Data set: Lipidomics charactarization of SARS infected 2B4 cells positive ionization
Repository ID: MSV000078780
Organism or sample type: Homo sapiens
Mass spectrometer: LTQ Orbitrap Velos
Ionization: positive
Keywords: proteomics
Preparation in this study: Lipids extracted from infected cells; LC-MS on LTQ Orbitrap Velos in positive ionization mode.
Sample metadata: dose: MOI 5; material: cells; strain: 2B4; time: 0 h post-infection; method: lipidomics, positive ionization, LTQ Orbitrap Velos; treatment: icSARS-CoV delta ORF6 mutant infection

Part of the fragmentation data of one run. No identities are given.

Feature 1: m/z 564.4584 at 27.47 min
270.2289  999 / 546.4670  490 / 321.1666  284 / 382.2488  46 / 547.4415  39 / 271.1973  37 / 265.0780  21

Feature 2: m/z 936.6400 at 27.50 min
751.4069  999 / 750.4608  626 / 676.5366  309 / 733.4583  283 / 807.4667  282 / 695.3563  243 / 694.4242  206 / 901.6310  196 / 789.5181  162 / 806.5587  143 / 732.5160  126 / 749.5219  118 / 845.5828  116 / 863.5552  81

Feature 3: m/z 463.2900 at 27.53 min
427.3124  999 / 363.1730  750 / 445.2729  191 / 407.2314  92 / 433.2681  88 / 446.1468  36 / 197.0247  31

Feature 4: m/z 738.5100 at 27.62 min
184.0112  999 / 184.9931  294 / 186.0431  136 / 721.5507  98 / 720.4996  82 / 597.5024  66 / 378.1870  26 / 364.2516  24 / 375.3147  20

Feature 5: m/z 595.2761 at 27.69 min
578.2387  999 / 239.2029  368 / 321.9713  267 / 577.5984  148 / 539.4294  49 / 578.8405  37 / 184.0087  30 / 576.5777  27 / 298.2827  24 / 538.4606  21

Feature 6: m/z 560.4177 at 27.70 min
542.4083  999 / 504.3441  818 / 560.4221  779 / 543.3649  664 / 500.3236  332 / 316.3365  191 / 514.3400  168 / 501.3618  154 / 417.3061  132 / 251.1680  116 / 525.4459  116 / 524.4509  115 / 522.3864  86 / 473.3866  79

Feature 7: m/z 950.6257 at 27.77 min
765.3959  999 / 709.2840  896 / 653.2371  270 / 747.4038  194 / 821.3286  190 / 764.7563  148 / 803.5037  90 / 691.3476  77 / 859.5450  55 / 597.2258  40 / 543.2708  35 / 766.0652  32 / 709.9536  27 / 877.5049  25

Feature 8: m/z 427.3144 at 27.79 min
427.3108  999 / 327.2032  613 / 409.3226  143 / 397.2973  95 / 371.2248  70 / 345.2215  42 / 327.8570  28 / 408.3501  12

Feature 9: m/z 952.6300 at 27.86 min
767.4198  999 / 711.3520  658 / 710.4177  521 / 766.4037  516 / 749.4503  219 / 655.2678  169 / 823.4855  155 / 654.3194  147 / 709.5278  119 / 692.5245  93 / 805.5474  91 / 653.2464  88 / 748.5349  87 / 693.3734  75

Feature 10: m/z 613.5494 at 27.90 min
269.1878  999 / 327.2624  554 / 557.3297  418 / 203.1395  365 / 595.4365  272 / 309.2854  232 / 287.1738  211 / 381.3056  169 / 271.2619  133 / 171.0647  115 / 253.2713  113 / 596.3555  113 / 343.2972  102 / 199.0642  97

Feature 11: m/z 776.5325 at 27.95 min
591.5308  999 / 577.5282  860 / 758.5615  817 / 184.0017  112 / 592.2021  41 / 578.1837  39 / 759.2794  37 / 496.3864  34

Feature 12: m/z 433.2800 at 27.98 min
377.1835  999 / 363.1819  447 / 397.2834  341 / 415.3219  61 / 376.2505  24 / 320.9873  24 / 351.1844  23

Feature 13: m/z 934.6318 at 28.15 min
749.3583  999 / 693.3246  261 / 805.3565  253 / 731.4237  251 / 899.6897  154 / 787.5043  97 / 527.2563  66 / 861.4538  66 / 843.5571  60 / 639.5091  46 / 750.1248  46 / 637.3583  45 / 675.4136  43 / 916.6397  34

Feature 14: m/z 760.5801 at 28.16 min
184.0327  999 / 522.3567  287 / 742.5635  123 / 575.5335  76 / 606.6117  32 / 504.3458  30 / 743.5145  28 / 603.5468  25

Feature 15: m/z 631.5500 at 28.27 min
342.2845  999 / 341.2784  631 / 343.2758  486 / 613.3887  126 / 293.2466  119 / 346.2567  104 / 272.2069  86 / 265.2133  85 / 575.3999  82 / 345.2522  77 / 271.1931  63 / 557.5474  62 / 614.3775  51 / 349.2864  51

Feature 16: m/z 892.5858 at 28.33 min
763.3657  999 / 707.3112  762 / 819.4387  539 / 745.4523  461 / 557.2418  309 / 501.1756  258 / 801.5207  246 / 689.3853  221 / 651.2807  217 / 857.5612  130 / 874.5417  98 / 539.2791  83 / 875.5522  73 / 483.1927  65

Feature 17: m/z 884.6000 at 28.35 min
866.5864  999 / 848.5948  133 / 624.5208  129 / 184.0604  113 / 508.4496  100 / 282.9666  94 / 625.6050  87 / 867.6139  84 / 824.6548  64 / 605.5303  55 / 856.5204  54 / 627.4249  53 / 671.3729  51 / 769.6021  49

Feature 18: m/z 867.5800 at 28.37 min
849.5612  999 / 769.5244  458 / 729.4788  341 / 656.5856  219 / 831.5895  112 / 183.9515  105 / 809.5350  89 / 768.6085  84 / 850.5975  77 / 682.5767  62 / 728.4975  62 / 385.3318  45 / 689.4978  44 / 835.5918  44

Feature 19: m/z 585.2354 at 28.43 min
568.1443  999 / 211.1567  229 / 339.9959  150 / 297.1520  36 / 529.3532  36 / 566.6412  27

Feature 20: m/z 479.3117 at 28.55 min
293.1253  999 / 423.2689  698 / 479.3079  697 / 237.0501  252 / 461.3265  42

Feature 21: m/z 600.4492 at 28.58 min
313.2315  999 / 544.3561  754 / 314.2210  619 / 582.3115  306 / 543.3702  242 / 583.3840  175 / 269.1699  84 / 263.1214  64 / 270.2316  53 / 488.2434  50 / 203.1443  35 / 387.3063  33 / 344.2566  27 / 288.2498  25

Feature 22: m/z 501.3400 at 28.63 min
191.1418  999 / 445.2755  998 / 389.2126  433 / 401.1765  314 / 444.2707  313 / 388.2090  284 / 463.2906  222 / 465.2890  203 / 427.2359  175 / 371.1736  130 / 199.0508  110 / 471.3763  98 / 255.1131  86 / 333.1500  78

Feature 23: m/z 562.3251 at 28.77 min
516.3162  999 / 328.1361  785 / 506.2855  756 / 544.3744  689 / 252.1045  637 / 311.1360  358 / 255.0562  303 / 206.0986  302 / 316.2906  287 / 503.3388  221 / 545.3868  160 / 224.0905  158 / 208.1676  111 / 329.1471  102

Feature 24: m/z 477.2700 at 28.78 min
421.2622  999 / 459.3929  359 / 420.2543  218 / 460.2732  92 / 462.3133  91 / 341.2937  78 / 365.2183  73 / 419.3138  47 / 364.1898  42 / 221.0841  42 / 211.0655  41 / 279.1740  39 / 441.2963  37 / 431.3357  36

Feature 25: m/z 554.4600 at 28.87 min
554.4642  999 / 536.4542  126 / 299.3112  61 / 298.3080  41 / 300.3144  33 / 498.3897  25 / 195.1362  25 / 196.1397  20 / 535.4504  18 / 282.1755  8 / 197.1428  7 / 343.2284  6 / 270.2766  6 / 283.1793  5

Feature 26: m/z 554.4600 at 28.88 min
536.4800  999 / 498.4307  453 / 535.5054  423 / 299.2787  231 / 298.2675  173 / 300.2792  108 / 332.2791  72 / 537.5193  36 / 344.3031  32 / 282.1573  32 / 270.2391  31 / 534.5227  25 / 195.0880  21

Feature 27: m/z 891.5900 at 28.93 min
631.5417  999 / 873.6478  965 / 706.6047  744 / 862.5891  305 / 539.3559  267 / 874.6684  264 / 855.6561  243 / 505.2360  209 / 831.5377  208 / 856.5961  206 / 819.6126  192 / 630.5290  151 / 507.2156  147 / 845.6132  128

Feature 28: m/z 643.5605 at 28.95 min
643.5664  999 / 359.2524  502 / 626.3972  498 / 341.2592  384 / 520.3387  352 / 625.3834  336 / 587.3239  222 / 285.1836  211 / 502.3472  154 / 267.1723  116 / 191.1004  115 / 519.4260  103 / 303.1800  92 / 569.5353  74

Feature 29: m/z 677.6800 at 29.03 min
339.3115  999 / 340.2900  500 / 338.3033  480 / 184.0012  264 / 621.3717  137 / 660.4523  125 / 617.4376  82 / 659.4963  79 / 603.3486  60 / 622.3346  40 / 185.0238  39 / 321.2595  32 / 322.2756  28 / 661.4291  25

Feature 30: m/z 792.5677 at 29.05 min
774.5840  999 / 758.5815  321 / 183.9879  165 / 607.5760  129 / 650.4547  33
